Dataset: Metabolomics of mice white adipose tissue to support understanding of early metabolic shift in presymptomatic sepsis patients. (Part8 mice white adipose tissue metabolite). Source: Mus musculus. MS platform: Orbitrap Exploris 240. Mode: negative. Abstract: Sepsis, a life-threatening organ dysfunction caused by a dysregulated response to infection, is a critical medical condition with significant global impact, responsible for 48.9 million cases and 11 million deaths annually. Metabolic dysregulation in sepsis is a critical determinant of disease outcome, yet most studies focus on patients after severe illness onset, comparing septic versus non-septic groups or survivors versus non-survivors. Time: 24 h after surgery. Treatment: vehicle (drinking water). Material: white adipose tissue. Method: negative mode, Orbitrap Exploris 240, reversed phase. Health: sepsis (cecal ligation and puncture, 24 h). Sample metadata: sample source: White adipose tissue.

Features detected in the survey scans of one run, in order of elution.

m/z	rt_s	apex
205.840	247	3.0e5
207.837	247	2.9e5
238.875	247	8.6e4
248.904	247	7.4e4
656.715	247	7.3e4
252.916	247	6.9e4
293.885	247	6.5e4
143.884	247	6.3e4
275.919	247	6.2e4
163.941	248	2.0e5
303.914	248	7.7e4
91.912	248	7.3e4
304.869	248	2.0e5
233.931	248	1.6e5
213.918	248	8.5e4
101.941	249	1.7e5
143.935	249	1.7e5
596.882	249	1.4e5
266.978	249	1.3e5
292.000	249	6.5e4
264.981	250	3.5e5
166.051	250	3.1e5
321.015	250	2.8e5
370.162	250	1.5e5
273.015	250	1.5e5
254.952	250	1.1e5
416.167	250	8.8e4
429.090	250	6.0e4
681.971	250	1.4e5
130.087	250	1.0e5
343.210	250	8.5e4
373.076	250	7.5e4
213.010	250	6.1e4
284.026	251	4.1e5
576.283	251	2.6e5
852.300	251	2.3e5
559.181	251	1.8e5
421.948	251	1.1e5
317.021	251	1.1e5
103.920	251	1.1e5
